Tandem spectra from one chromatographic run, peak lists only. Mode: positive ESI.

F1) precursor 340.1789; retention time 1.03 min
- large, > 40 %: 244.128
- medium, 10–40 %: 110.070 147.075 227.099 266.121 288.112 305.134 323.144
- small, ≤ 10 %: 245.131 249.098

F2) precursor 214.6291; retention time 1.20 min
- large, > 40 %: 130.051 169.134 197.130
- medium, 10–40 %: 99.902 115.085 185.130 206.107 211.136 213.041 213.116

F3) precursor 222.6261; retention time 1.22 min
- large, > 40 %: 130.051 173.130
- medium, 10–40 %: 86.098 102.051 115.082 120.078 185.166 201.121 213.084 213.162

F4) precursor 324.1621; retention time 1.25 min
- large, > 40 %: 229.157 272.136
- medium, 10–40 %: 120.084 183.152 195.113 210.090 213.089 244.168 273.133 293.163

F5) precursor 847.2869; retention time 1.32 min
- large, > 40 %: 847.281
- medium, 10–40 %: 244.131 259.106 276.130 328.126 474.182 582.326 603.244 749.316 807.992

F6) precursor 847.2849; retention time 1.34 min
- large, > 40 %: 847.292
- medium, 10–40 %: 230.110 244.127 276.127 328.117 444.240 474.189 582.333 749.307 807.999

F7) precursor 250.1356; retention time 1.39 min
- large, > 40 %: 120.080 219.151
- medium, 10–40 %: 110.073 121.083 156.076 220.154 235.122
- small, ≤ 10 %: 166.066 169.139 247.144

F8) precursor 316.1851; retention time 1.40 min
- large, > 40 %: 316.186
- medium, 10–40 %: 116.074 146.067 169.097 173.127 183.151 185.125 187.069 197.129 201.126

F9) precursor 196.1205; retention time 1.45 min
- large, > 40 %: 120.080
- medium, 10–40 %: 169.128
- small, ≤ 10 %: 84.084 93.072 129.086 129.103 130.057 130.104 136.064 166.080

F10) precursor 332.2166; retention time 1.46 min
- large, > 40 %: 227.177
- medium, 10–40 %: 199.180 203.139 215.092 217.117 228.179 243.123 314.194 330.207 332.214

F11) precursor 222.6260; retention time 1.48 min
- large, > 40 %: 130.050 173.129
- medium, 10–40 %: 84.044 115.089 174.134 185.166 196.133 201.124 213.088 213.159

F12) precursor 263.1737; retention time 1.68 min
- large, > 40 %: 157.133 185.130 244.167
- medium, 10–40 %: 86.099 120.082 147.114 175.087 188.069 203.081 245.091

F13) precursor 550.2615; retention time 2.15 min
- large, > 40 %: 547.307 550.261
- medium, 10–40 %: 110.073 173.128 227.113 234.109 244.127 341.180 532.248 548.305

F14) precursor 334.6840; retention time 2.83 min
- large, > 40 %: 201.122 212.101 229.152
- medium, 10–40 %: 202.127 229.118
- small, ≤ 10 %: 86.098 167.083 184.108 230.161 309.148

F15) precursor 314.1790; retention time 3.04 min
- large, > 40 %: 217.133 245.129
- medium, 10–40 %: 229.153 246.132 302.149
- small, ≤ 10 %: 166.096 217.081 218.149 231.164 279.174

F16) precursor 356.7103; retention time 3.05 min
- large, > 40 %: 116.071 229.156 241.111
- medium, 10–40 %: 169.068 181.098 217.131 232.135 252.086 269.107 355.168

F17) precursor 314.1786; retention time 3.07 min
- large, > 40 %: 217.133 245.129
- medium, 10–40 %: 116.068 143.115 218.135 229.157 264.138 265.166 284.149 302.146

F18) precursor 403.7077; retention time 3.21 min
- large, > 40 %: 116.069 245.117
- medium, 10–40 %: 112.086 186.126 215.149 229.153 289.147 293.156 316.172 365.174

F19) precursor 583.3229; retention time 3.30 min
- large, > 40 %: 116.073 230.111 244.136
- medium, 10–40 %: 217.132 229.149 263.148 288.119 326.205 334.181 580.332

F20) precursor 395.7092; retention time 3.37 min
- large, > 40 %: 229.156
- medium, 10–40 %: 86.096 116.074 120.081 197.127 217.131 230.156 237.134 245.128 261.120

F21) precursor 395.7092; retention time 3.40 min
- large, > 40 %: 229.156
- medium, 10–40 %: 116.074 211.145 230.158 237.134 247.142 251.149 350.221
- small, ≤ 10 %: 351.224 376.185

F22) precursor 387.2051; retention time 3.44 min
- large, > 40 %: 229.099
- medium, 10–40 %: 116.074 184.076 188.072 210.104 215.138 229.130 229.154 272.155 385.249

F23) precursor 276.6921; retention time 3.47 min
- large, > 40 %: 86.096 183.146 211.143
- medium, 10–40 %: 124.065 147.114 194.141 205.098 212.144 229.150 275.139

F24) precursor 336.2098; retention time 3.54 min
- large, > 40 %: 86.096 120.082 132.102 171.146 199.146 217.133
- medium, 10–40 %: 195.111 200.147 245.131 279.171

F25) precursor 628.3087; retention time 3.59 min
- large, > 40 %: 183.150 229.156 230.113 326.206
- medium, 10–40 %: 116.069 211.146 244.131 245.117 259.120 628.314

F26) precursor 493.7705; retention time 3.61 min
- large, > 40 %: 116.071 229.156
- medium, 10–40 %: 215.141 217.137 235.144 245.126 263.140 337.225 365.220 383.231

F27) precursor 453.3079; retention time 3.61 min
- large, > 40 %: 166.088 229.154
- medium, 10–40 %: 120.080 167.088 171.116 199.110 215.136 227.103 265.158 326.168

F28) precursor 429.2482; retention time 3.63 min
- large, > 40 %: 229.154 429.248
- medium, 10–40 %: 116.073 174.059 215.137 227.105 227.156 298.174 299.109 316.165

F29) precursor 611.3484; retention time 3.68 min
- large, > 40 %: 245.111 259.153 287.148
- medium, 10–40 %: 116.070 174.067 217.133 229.154 230.115 246.116 395.261

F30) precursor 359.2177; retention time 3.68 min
- large, > 40 %: 116.070 229.155
- medium, 10–40 %: 195.093 198.148 230.153 244.138 250.193 262.106 297.135 357.176

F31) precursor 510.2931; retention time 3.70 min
- large, > 40 %: 229.155 282.143 395.231
- medium, 10–40 %: 116.072 245.108 283.146 326.206 367.232 395.149 396.231

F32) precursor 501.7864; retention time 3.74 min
- large, > 40 %: 229.153 383.229
- medium, 10–40 %: 116.070 136.076 185.165 213.161 230.157 245.129 286.176 376.222

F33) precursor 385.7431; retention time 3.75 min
- large, > 40 %: 120.082 132.102 171.147 199.142
- medium, 10–40 %: 86.095 197.129 279.166 298.215 342.183 343.194

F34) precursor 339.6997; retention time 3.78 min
- large, > 40 %: 212.118
- medium, 10–40 %: 116.070 148.062 172.127 184.074 192.102 265.178 293.182 308.181 309.122

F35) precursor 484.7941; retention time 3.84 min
- large, > 40 %: 132.102 229.154 298.180 473.271
- medium, 10–40 %: 86.099 229.117 251.113 263.134 376.227 474.278

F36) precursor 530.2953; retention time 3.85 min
- large, > 40 %: 227.117 229.155 255.115 283.110 530.293
- medium, 10–40 %: 183.143 201.122 245.117 380.170 397.218

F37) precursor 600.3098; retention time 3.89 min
- large, > 40 %: 116.072 229.152 247.116 263.136 275.116 326.208 360.188 372.160 485.253 600.316

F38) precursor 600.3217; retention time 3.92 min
- large, > 40 %: 116.072 229.155 245.116 275.113 360.195
- medium, 10–40 %: 211.145 230.159 244.134 247.112 263.141

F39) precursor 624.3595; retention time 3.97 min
- large, > 40 %: 229.154 622.027
- medium, 10–40 %: 218.129 230.109 230.158 246.126 283.126 349.963
- small, ≤ 10 %: 360.191 621.344

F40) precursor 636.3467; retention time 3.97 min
- large, > 40 %: 229.153 233.135 244.131 245.117 261.155 326.206 344.188 376.191 583.320 636.341

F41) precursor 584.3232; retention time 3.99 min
- large, > 40 %: 229.158 231.122 242.152 326.209 469.261
- medium, 10–40 %: 183.144 211.145 232.131 259.117 360.189

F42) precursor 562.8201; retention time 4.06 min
- large, > 40 %: 229.155 344.180
- medium, 10–40 %: 116.072 118.089 199.143 203.101 211.131 217.118 230.160 427.258

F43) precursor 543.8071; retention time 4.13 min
- large, > 40 %: 116.070 229.153
- medium, 10–40 %: 227.109 233.145 261.133 326.211 337.160 358.182
- small, ≤ 10 %: 183.150 284.159

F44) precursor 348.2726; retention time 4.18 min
- large, > 40 %: 234.150 277.215
- medium, 10–40 %: 95.085 133.057 188.146 213.145 218.121 277.179 295.210 295.236

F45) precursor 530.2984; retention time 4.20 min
- large, > 40 %: 229.154 530.297
- medium, 10–40 %: 127.093 203.104 253.154 284.146 297.085 338.176 376.233 392.260

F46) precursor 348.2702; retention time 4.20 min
- large, > 40 %: 86.095 173.119 234.151
- medium, 10–40 %: 111.076 124.038 132.101 188.146 222.134 223.121 292.161

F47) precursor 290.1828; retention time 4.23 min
- large, > 40 %: 248.141 290.184
- medium, 10–40 %: 116.074 178.137 224.138 249.151 251.154 252.157
- small, ≤ 10 %: 110.073 244.167

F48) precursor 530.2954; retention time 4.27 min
- large, > 40 %: 229.153 530.297
- medium, 10–40 %: 100.075 116.069 154.086 155.079 156.078 230.161 412.228 528.263

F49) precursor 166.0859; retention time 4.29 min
- large, > 40 %: 166.089
- medium, 10–40 %: 114.089 120.074 138.134
- small, ≤ 10 %: 121.093 152.061

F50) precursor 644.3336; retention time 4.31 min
- large, > 40 %: 229.154
- medium, 10–40 %: 230.157 257.150 340.186 388.194 416.183 644.334
- small, ≤ 10 %: 213.118 255.113 493.245

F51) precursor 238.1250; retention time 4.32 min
- large, > 40 %: 238.128
- medium, 10–40 %: 219.144
- small, ≤ 10 %: 181.078 223.116

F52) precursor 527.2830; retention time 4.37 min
- large, > 40 %: 229.155
- medium, 10–40 %: 116.067 183.145 200.069 229.110 230.155 273.135 279.126 299.138 426.185

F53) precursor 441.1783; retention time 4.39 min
- large, > 40 %: 266.129 294.118 439.291 441.176
- medium, 10–40 %: 167.060 183.136 211.139 213.061 294.094 325.237

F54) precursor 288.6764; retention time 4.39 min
- large, > 40 %: 116.071 251.148
- medium, 10–40 %: 110.069 113.054 118.088 133.077 176.985 178.132 193.130 274.158

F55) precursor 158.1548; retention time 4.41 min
- large, > 40 %: 158.154
- medium, 10–40 %: 158.055 158.099 158.371

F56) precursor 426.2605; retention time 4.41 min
- large, > 40 %: 215.138
- medium, 10–40 %: 187.147 211.984 215.100 229.153 230.164 253.122 309.179 408.241 426.259

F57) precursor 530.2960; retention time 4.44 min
- large, > 40 %: 229.153
- medium, 10–40 %: 116.071 194.097 203.092 216.098 217.082 244.128 255.108 261.133 284.141

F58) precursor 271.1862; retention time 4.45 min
- large, > 40 %: 271.188
- medium, 10–40 %: 139.114 167.067 172.010 211.102 211.144 212.147 229.226 253.033 253.176

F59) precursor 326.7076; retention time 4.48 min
- large, > 40 %: 244.128
- medium, 10–40 %: 84.080 112.070 130.050 185.171 204.108 234.129 245.127 281.128 297.170

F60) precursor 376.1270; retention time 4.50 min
- large, > 40 %: 376.130
- medium, 10–40 %: 127.088 147.070 167.087 185.071 186.043 233.102 287.200 319.280 330.133

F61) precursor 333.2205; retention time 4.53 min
- large, > 40 %: 220.129
- medium, 10–40 %: 105.069 174.110 182.091 205.099 229.156 239.053 262.081 289.093 333.225

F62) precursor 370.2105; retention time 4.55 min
- large, > 40 %: 229.157 273.135 301.128
- medium, 10–40 %: 183.149 206.059 230.164 273.092 274.135 302.117
- small, ≤ 10 %: 188.053

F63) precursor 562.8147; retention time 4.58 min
- large, > 40 %: 199.148 229.153 344.180
- medium, 10–40 %: 119.085 129.105 165.107 171.147 199.094 230.165 464.247

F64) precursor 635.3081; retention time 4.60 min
- large, > 40 %: 357.179 520.245
- medium, 10–40 %: 116.073 229.147 230.117 233.126 261.125 359.190 376.177 377.182

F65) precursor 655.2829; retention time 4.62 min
- large, > 40 %: 244.131 245.117 655.278
- medium, 10–40 %: 203.090 231.064 311.210 394.231 652.381 652.423 653.401

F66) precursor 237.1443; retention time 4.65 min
- large, > 40 %: 237.144
- medium, 10–40 %: 181.130 209.113
- small, ≤ 10 %: 197.127

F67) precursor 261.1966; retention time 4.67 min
- large, > 40 %: 261.193
- medium, 10–40 %: 195.085 201.143 233.154
- small, ≤ 10 %: 173.058 175.112 191.242 219.044 219.116 237.122

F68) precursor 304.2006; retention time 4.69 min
- large, > 40 %: 162.107 179.101 218.088 219.098 248.144 297.135
- medium, 10–40 %: 220.135 233.108 248.081 257.127

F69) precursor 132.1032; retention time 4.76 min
- large, > 40 %: 86.096 132.105

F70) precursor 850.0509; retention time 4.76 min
- large, > 40 %: 808.002 850.056
- medium, 10–40 %: 237.946 655.968 675.960 675.992 809.000
- small, ≤ 10 %: 256.964 299.930 317.934

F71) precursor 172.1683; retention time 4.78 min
- large, > 40 %: 109.102

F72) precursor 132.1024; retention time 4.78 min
- large, > 40 %: 132.104
- medium, 10–40 %: 86.096

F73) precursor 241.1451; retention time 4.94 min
- large, > 40 %: 87.081 181.122
- medium, 10–40 %: 109.066 155.066 156.069 169.059 173.080 181.074 182.124 185.089

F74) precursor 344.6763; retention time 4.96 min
- large, > 40 %: 116.070 335.077 335.148
- medium, 10–40 %: 250.047 267.067 268.049 268.068 335.116 336.149 343.109

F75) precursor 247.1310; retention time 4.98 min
- large, > 40 %: 247.130
- medium, 10–40 %: 159.012 174.122 175.159 183.086 205.058
- small, ≤ 10 %: 230.126 232.969 236.817

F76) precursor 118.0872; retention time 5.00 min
- large, > 40 %: 118.086
- small, ≤ 10 %: 77.230

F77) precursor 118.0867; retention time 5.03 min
- large, > 40 %: 118.085
- medium, 10–40 %: 90.093

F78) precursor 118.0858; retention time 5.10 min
- large, > 40 %: 118.086
- medium, 10–40 %: 117.059
- small, ≤ 10 %: 118.201

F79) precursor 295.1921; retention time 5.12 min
- large, > 40 %: 239.133 295.196
- medium, 10–40 %: 165.070 193.128 197.132 203.105 204.110 221.119 222.110 277.177

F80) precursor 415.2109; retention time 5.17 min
- large, > 40 %: 119.088
- medium, 10–40 %: 86.096 120.092 121.094 133.070 135.082 147.059 171.074 187.116 235.033

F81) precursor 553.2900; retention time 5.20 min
- large, > 40 %: 119.087 139.088
- medium, 10–40 %: 135.082 139.066 281.143 415.214 551.142
- small, ≤ 10 %: 230.109 244.149 416.213

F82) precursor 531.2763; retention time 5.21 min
- large, > 40 %: 119.085
- medium, 10–40 %: 111.043 118.089 133.067 263.131 397.206 531.271
- small, ≤ 10 %: 120.087 215.103 281.133

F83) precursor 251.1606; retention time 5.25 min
- large, > 40 %: 251.159
- medium, 10–40 %: 162.118 229.037 245.113

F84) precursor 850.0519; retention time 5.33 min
- large, > 40 %: 808.001
- medium, 10–40 %: 808.996 850.049
- small, ≤ 10 %: 248.913 258.106 319.925 675.993 807.873 808.938 809.984

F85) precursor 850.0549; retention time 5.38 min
- large, > 40 %: 808.007 850.049
- medium, 10–40 %: 543.955 675.982 808.984
- small, ≤ 10 %: 209.114 250.913 299.927 338.934 451.979

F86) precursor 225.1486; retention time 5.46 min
- large, > 40 %: 109.068 155.071 225.152
- medium, 10–40 %: 137.132 151.114 173.082 174.066 179.175 200.970 207.166

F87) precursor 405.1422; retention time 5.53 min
- large, > 40 %: 86.098
- medium, 10–40 %: 112.075 120.079 130.086 213.152 215.138 241.137 294.162 298.069 371.183

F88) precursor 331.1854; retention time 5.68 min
- large, > 40 %: 177.048 244.164 273.157 276.157 299.215
- medium, 10–40 %: 229.157 308.084 313.054 313.078 324.102

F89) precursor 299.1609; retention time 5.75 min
- large, > 40 %: 118.065 188.048 237.155 258.260 281.280 297.129
- medium, 10–40 %: 155.173 258.230

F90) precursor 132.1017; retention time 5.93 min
- large, > 40 %: 132.103
- medium, 10–40 %: 86.098

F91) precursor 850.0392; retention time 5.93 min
- large, > 40 %: 808.004
- medium, 10–40 %: 675.981 807.914 808.993
- small, ≤ 10 %: 216.940 230.118 263.066 361.696 451.954 583.962

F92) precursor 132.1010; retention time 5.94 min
- large, > 40 %: 132.099
- medium, 10–40 %: 86.100

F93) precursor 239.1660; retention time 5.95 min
- large, > 40 %: 239.163
- medium, 10–40 %: 105.859 123.110 184.101 191.906 223.111 223.151

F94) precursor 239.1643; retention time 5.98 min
- large, > 40 %: 239.164
- medium, 10–40 %: 97.100 109.103
- small, ≤ 10 %: 112.948

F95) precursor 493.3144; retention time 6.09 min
- large, > 40 %: 493.311
- medium, 10–40 %: 84.082 86.097 129.106 130.066 188.154 189.085 229.125 245.126 257.197

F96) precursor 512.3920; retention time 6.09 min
- large, > 40 %: 120.080 255.231 312.287
- medium, 10–40 %: 86.097 123.115 157.066 228.134 234.124 313.291 313.323

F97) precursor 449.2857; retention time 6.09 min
- large, > 40 %: 449.281
- medium, 10–40 %: 104.053 165.089 175.109 230.161 247.094 255.157 318.145 420.242 429.262

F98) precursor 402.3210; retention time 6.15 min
- large, > 40 %: 402.324
- medium, 10–40 %: 164.092 228.176 283.258 313.226 313.280 341.171 341.273 384.318 396.050

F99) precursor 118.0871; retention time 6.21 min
- large, > 40 %: 118.084
- medium, 10–40 %: 118.002
- small, ≤ 10 %: 118.134 118.217

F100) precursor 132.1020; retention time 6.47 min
- large, > 40 %: 132.103
- medium, 10–40 %: 86.094

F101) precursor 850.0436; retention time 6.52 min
- large, > 40 %: 808.005 809.006 850.038
- medium, 10–40 %: 225.920 227.916 299.930 367.194 675.970 765.937 808.961

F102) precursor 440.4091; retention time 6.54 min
- large, > 40 %: 340.334 440.405
- medium, 10–40 %: 123.114 131.088 202.149 283.261 300.289 340.262 341.275 415.191

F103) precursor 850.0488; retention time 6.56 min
- large, > 40 %: 807.991
- medium, 10–40 %: 136.080 175.992 231.074 298.145 534.208 675.936 676.005 808.990 809.037

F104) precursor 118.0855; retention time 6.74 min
- large, > 40 %: 118.087
- medium, 10–40 %: 117.964 118.057

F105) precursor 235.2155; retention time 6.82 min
- large, > 40 %: 235.217
- small, ≤ 10 %: 149.013 194.084

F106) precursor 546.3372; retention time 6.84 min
- large, > 40 %: 263.048 319.106 375.173 487.300 488.305
- medium, 10–40 %: 376.182 431.234 489.307
- small, ≤ 10 %: 432.230 487.198

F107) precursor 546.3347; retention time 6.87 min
- large, > 40 %: 319.107 375.173 487.295 488.301
- medium, 10–40 %: 263.052 376.170 431.234 432.239
- small, ≤ 10 %: 264.051 489.301

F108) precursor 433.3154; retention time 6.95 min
- large, > 40 %: 301.119
- medium, 10–40 %: 186.088 186.115 267.279 299.251 300.257 302.120 341.263 341.303 342.304

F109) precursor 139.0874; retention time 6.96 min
- large, > 40 %: 139.089
- medium, 10–40 %: 120.047 121.075

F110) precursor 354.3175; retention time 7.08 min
- large, > 40 %: 331.304
- medium, 10–40 %: 131.089 215.052 301.112 313.289 321.273 331.194 332.307 349.321 354.319

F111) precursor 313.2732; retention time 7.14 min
- large, > 40 %: 85.105 125.061 137.133 153.166 227.111 239.206 239.233 302.973 311.169

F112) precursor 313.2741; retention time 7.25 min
- large, > 40 %: 313.278
- small, ≤ 10 %: 205.158 311.042

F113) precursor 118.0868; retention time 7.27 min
- large, > 40 %: 118.090
- medium, 10–40 %: 118.065

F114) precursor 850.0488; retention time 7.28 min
- large, > 40 %: 807.998
- medium, 10–40 %: 84.063 244.930 258.169 324.815 350.912 551.495 695.988 807.884
- small, ≤ 10 %: 431.953

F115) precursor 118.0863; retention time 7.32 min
- large, > 40 %: 118.086

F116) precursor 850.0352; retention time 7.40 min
- large, > 40 %: 808.001
- medium, 10–40 %: 231.082 242.171 493.174 551.520 552.523 675.993 680.416 848.436 850.028

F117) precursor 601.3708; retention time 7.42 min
- large, > 40 %: 163.108 267.125 323.183 433.187 489.245 527.309
- medium, 10–40 %: 268.130 434.178 545.319 566.958

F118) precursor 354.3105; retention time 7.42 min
- large, > 40 %: 331.263 331.299 354.310
- medium, 10–40 %: 125.116 135.103 171.151 185.057 296.209 312.284 332.307

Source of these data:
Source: Staphylococcus caprae
Mass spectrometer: maXis
Sample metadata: medium: Tryptic Soy Broth; extract: methanol; setting: healthy human skin isolate; material: bacterial culture supernatant extract
Title: Staphylococcus healthy skin isolates
Accession: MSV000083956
